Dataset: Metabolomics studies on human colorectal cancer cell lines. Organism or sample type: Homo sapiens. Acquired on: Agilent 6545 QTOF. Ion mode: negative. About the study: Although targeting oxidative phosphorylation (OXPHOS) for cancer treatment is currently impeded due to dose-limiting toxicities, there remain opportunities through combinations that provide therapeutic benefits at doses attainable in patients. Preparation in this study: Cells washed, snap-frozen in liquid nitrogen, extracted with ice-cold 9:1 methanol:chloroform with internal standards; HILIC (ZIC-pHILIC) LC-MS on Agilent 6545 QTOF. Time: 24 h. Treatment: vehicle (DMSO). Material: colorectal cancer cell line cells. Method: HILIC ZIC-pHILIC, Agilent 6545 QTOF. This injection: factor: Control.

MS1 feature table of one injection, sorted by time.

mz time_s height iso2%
288.971 1678 2.6e3 -
335.042 1679 3.1e3 -
362.056 1679 2.1e3 -
417.095 1679 7.9e3 -
412.114 1679 3.3e3 -
239.157 1680 9.0e3 -
326.029 1682 3.8e3 -
334.547 1682 2.4e3 -
329.092 1683 2.3e3 -
118.919 1683 2.0e3 -
197.960 1684 3.1e3 -
274.888 1684 3.0e3 -
288.948 1685 4.3e3 -
370.890 1685 2.6e3 -
489.090 1687 2.1e3 -
326.035 1688 3.0e3 -
96.990 1689 4.3e3 -
196.921 1689 2.6e3 -
199.954 1691 2.1e3 -
603.985 1692 2.3e3 -
310.922 1693 6.9e3 -
257.924 1693 2.6e3 -
418.099 1694 2.7e3 -
413.101 1695 2.5e3 -
352.857 1695 3.6e3 -
120.053 1696 4.4e3 -
240.142 1697 3.2e3 -
234.939 1697 4.2e3 -
312.901 1702 2.5e3 -
156.959 1702 5.7e3 -
294.892 1703 4.6e3 -
293.910 1704 3.2e3 -
169.098 1704 2.5e3 -
249.995 1706 2.1e3 -
138.938 1706 2.7e3 -
238.145 1707 2.8e3 -
603.984 1708 2.1e3 -
274.900 1709 2.2e3 -
155.962 1712 7.5e3 -
234.939 1712 4.5e3 -
